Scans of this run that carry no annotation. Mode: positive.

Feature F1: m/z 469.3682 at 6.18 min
strong (>30%): 469.3751
medium (5-30%): 467.3264
weak (<5%): 466.2200

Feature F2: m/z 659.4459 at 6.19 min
strong (>30%): 657.3760
medium (5-30%): 656.3887 656.8962 657.9052

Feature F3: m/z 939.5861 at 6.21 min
strong (>30%): 661.4052 882.2316 935.6035 935.9457 936.2665 936.6074 937.1353 937.6010
medium (5-30%): 311.2862 472.2365 528.3003 631.3974 639.4134 662.4196 882.5627 882.9127 936.9290

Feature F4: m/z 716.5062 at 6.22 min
strong (>30%): 575.4969 576.4999 577.5098
medium (5-30%): 578.5157
weak (<5%): 237.2066 265.2440 280.2567 311.2557 339.2810 670.4418

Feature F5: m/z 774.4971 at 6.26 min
strong (>30%): 194.9908 242.1447 334.1503 381.3229 602.3616 714.4841 772.4955
medium (5-30%): 260.1491 261.1575 270.1382 288.1417 289.1484 306.1527 311.2939 316.1424 352.1622 413.2517 430.2157 542.3289 543.3468 654.4658 655.4678 715.4969 716.5076 771.5025

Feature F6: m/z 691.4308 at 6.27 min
strong (>30%): 549.4783 691.4374
medium (5-30%): 233.0667 251.0800 269.0887 459.2645 519.2889 550.4815 551.4914 631.4121 632.4182 688.4735 689.4752
weak (<5%): 187.0618 205.0733 215.0555 223.0860 252.0817 280.2518 308.1409 313.2595 325.1531 326.1560 404.1927 407.1577 515.3160 516.3260 520.2930 552.4995 571.3916 576.3417 579.3058 628.4485 629.4630 633.4238 687.4648

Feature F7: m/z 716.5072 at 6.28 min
strong (>30%): 575.4974 576.5004 577.5091
medium (5-30%): 578.5160
weak (<5%): 163.9939 265.2431 280.2541 339.2739 713.4197 714.4800

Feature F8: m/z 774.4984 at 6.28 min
strong (>30%): 260.1565 334.1510 602.3529 654.4630 714.4932 772.5001
medium (5-30%): 270.1409 288.1506 295.1137 542.3381 712.4691 771.5142

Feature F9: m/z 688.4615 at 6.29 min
strong (>30%): 549.4789 688.4713
medium (5-30%): 233.0693 251.0785 269.0945 280.2498 308.1400 311.2460 325.1514 459.2598 516.3206 519.2878 550.4820 551.4924 576.3389 628.4479 629.4496 631.4155 686.4512
weak (<5%): 187.0609 205.0782 215.0564 234.1357 244.1237 290.1219 305.1680 307.1433 313.2686 404.1867 571.3897 579.3126 630.4445 632.4170 685.9205 686.9251

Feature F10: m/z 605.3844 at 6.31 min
strong (>30%): 225.0628 433.2470 493.2658 545.3724 546.3767
medium (5-30%): 161.0426 179.0558 189.0388 197.0652 207.0507 208.0527 226.0629 281.1303 321.1148 322.1217 381.1435 434.2491 489.3065 490.3072 494.2717 495.2730 549.3303 602.0228 602.4255 603.4338
weak (<5%): 377.1913 491.3073 547.3837

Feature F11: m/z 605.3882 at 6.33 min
strong (>30%): 605.3967
medium (5-30%): 225.0628 433.2432 493.2657 545.3736 602.4318
weak (<5%): 161.0437 179.0558 189.0404 190.0464 197.0682 207.0517 226.0656 263.1170 281.1276 299.1319 321.1174 377.1789 381.1411 434.2462 435.2512 489.3029 490.3073 491.3095 494.2717 495.2860 546.3765 547.3784 603.4308

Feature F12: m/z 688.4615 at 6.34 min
strong (>30%): 549.4782 688.4692
medium (5-30%): 251.0791 308.1377 516.3211 550.4801 628.4497 629.4540 631.4167 685.3711 686.4516
weak (<5%): 205.0682 404.1911 517.3240 551.4911 576.3394 577.3472 605.3936 632.4232 685.9283

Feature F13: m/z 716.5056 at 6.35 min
strong (>30%): 575.4966 576.4987 577.5084
medium (5-30%): 265.2411 280.2499 550.4798 578.5215 713.4043 714.4753

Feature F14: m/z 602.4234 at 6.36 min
strong (>30%): 600.4155 602.4304
medium (5-30%): 207.0530 225.0613 433.2458 490.3038 493.2647 545.3727 599.4121
weak (<5%): 179.0556 189.0415 281.1211 299.1371 321.1215 376.1574 378.1776 381.1365 434.2473 488.2852 489.3014 491.3038 546.3751

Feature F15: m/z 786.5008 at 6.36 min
strong (>30%): 786.5121
medium (5-30%): 300.1494 318.1600 346.1562 554.3323 614.3557 666.4651 726.4898 727.5006
weak (<5%): 254.1434 255.1441 272.1558 273.1429 282.1374 283.1467 301.1483 311.2871 317.1550 319.1550 328.1451 347.1585 364.1638 420.2299 442.2131 443.2136 502.2278 555.3410 610.3897 615.3658 667.4700 670.4196 674.3824 705.5311 728.4996 782.5056 783.5429

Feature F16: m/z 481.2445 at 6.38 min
strong (>30%): 479.2380

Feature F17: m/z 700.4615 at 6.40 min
strong (>30%): 302.1262 320.1385 416.1938 528.3206 529.3265 588.3420 640.4454 641.4545
medium (5-30%): 228.1247 246.1372 256.1234 261.1000 274.1316 284.1161 292.1431 303.1341 311.2817 321.1449 417.2084 445.2412 472.2565 476.2167 530.3275 584.3866 589.3534 642.4526

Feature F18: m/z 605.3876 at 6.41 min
strong (>30%): 605.3964
medium (5-30%): 225.0659 433.2467 493.2712 545.3742 546.3721 602.4305 603.4355
weak (<5%): 207.0563 321.1237 490.3061

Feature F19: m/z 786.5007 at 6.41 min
strong (>30%): 786.5125
medium (5-30%): 282.1397 284.1474 300.1470 311.2866 328.1453 346.1548 502.2230 519.3578 614.3636 615.3657 666.4630 675.3911 705.5444 726.4918 727.5081 728.5195 782.4990 783.0081 784.4921

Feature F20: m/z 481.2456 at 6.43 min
strong (>30%): 481.2516
weak (<5%): 479.2279

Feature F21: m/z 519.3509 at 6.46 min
strong (>30%): 519.3565
medium (5-30%): 407.2298 517.3613
weak (<5%): 408.2370 463.2893

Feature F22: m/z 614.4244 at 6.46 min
strong (>30%): 390.1763 502.3058 503.3058
medium (5-30%): 372.1715 391.1843 446.2424 573.3057

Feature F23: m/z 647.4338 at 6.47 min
strong (>30%): 423.1879 535.3181 644.4409
medium (5-30%): 405.1794 536.3169 643.4398 645.4292

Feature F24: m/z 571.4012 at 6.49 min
strong (>30%): 569.3101 571.4064
medium (5-30%): 278.2715 306.3002
weak (<5%): 292.2865

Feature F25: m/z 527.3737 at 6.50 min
strong (>30%): 264.2577 266.2720 527.3800
medium (5-30%): 265.2597 267.2742 525.2805
weak (<5%): 292.2944

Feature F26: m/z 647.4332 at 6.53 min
strong (>30%): 423.1914 535.3171 643.4415 644.4377 645.4368
medium (5-30%): 497.2680

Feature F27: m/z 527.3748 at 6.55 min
strong (>30%): 264.2572 266.2729
medium (5-30%): 265.2588 267.2741 525.2817
weak (<5%): 292.2896

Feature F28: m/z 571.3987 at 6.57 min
strong (>30%): 569.3083
medium (5-30%): 292.2836

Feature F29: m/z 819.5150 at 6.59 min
strong (>30%): 759.5015 816.5580 817.5599
medium (5-30%): 259.0840 277.0926 287.0796 305.0882 323.1023 445.2406 532.2814 588.3461 644.4065 647.3729 648.3849 700.4643 756.5355 757.5353 760.5012 761.4984

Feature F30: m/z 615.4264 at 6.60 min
strong (>30%): 615.4346
medium (5-30%): 613.3674

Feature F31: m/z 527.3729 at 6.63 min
strong (>30%): 264.2571 266.2725
medium (5-30%): 265.2594 267.2771 525.2795
weak (<5%): 292.2888

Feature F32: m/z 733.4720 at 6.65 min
strong (>30%): 733.4814
medium (5-30%): 279.0751 561.3317 621.3538 622.3672 673.4560 674.4625 730.5153 731.4985
weak (<5%): 235.0813 251.0786 280.0841 297.0837 449.2036 450.2131 505.2675 506.2772 562.3289 617.3879 618.3950 675.4719 678.4327

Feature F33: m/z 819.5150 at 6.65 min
strong (>30%): 816.5547 817.5556
medium (5-30%): 259.0873 277.0956 283.0977 287.0774 305.0889 323.1003 644.4059 647.3669 648.3653 756.5268 757.5288 759.5004 760.4872

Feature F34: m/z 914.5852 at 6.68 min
strong (>30%): 914.5942
medium (5-30%): 326.1641 332.1752 344.1796 354.1595 360.1649 378.1844 382.1517 400.1650 418.1704 794.5530 854.5846 855.5848 856.5757 910.6114 911.6072 912.6129
weak (<5%): 309.1534 744.4592

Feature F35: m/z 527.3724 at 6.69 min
strong (>30%): 264.2566 266.2713 527.3780
medium (5-30%): 265.2580 267.2741 292.2849 525.2838

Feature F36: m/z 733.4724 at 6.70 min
strong (>30%): 233.0592 261.0553 279.0652 561.3086 673.4362 674.4405 730.4922 731.4797
medium (5-30%): 205.0701 217.0660 251.0727 252.0761 280.0702 297.0771 353.1358 449.1848 477.2930 505.2582 562.3174 563.3129 617.3804 618.3707 619.3678 621.3453 622.3547 675.4541

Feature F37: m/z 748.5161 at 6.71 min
strong (>30%): 576.3555 688.4806 689.4883 745.4352
medium (5-30%): 577.3691 636.3792 745.9370 746.4821

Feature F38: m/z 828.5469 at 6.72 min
strong (>30%): 288.1392 306.1449 374.1349 375.1396 544.2670 656.3847 658.3985 718.4207 768.5082 769.5176 770.5251 825.5070 825.9935 826.5291
medium (5-30%): 302.1566 334.1434 477.2942 546.2748 716.4198 771.5246

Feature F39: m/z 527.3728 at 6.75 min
strong (>30%): 264.2490 266.2621
medium (5-30%): 265.2524 525.2657
weak (<5%): 292.2782

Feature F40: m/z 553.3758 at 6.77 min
strong (>30%): 313.1588
medium (5-30%): 314.1606
weak (<5%): 263.1761 264.2475 292.2777 315.1553

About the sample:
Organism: Pseudomonas fluorescens
Acquired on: Bruker micrOTOF II
Method: Bruker micrOTOF II LC-MS/MS
Setting: wheat rhizosphere
Study: Large Pseudomonas UK Collection
Accession: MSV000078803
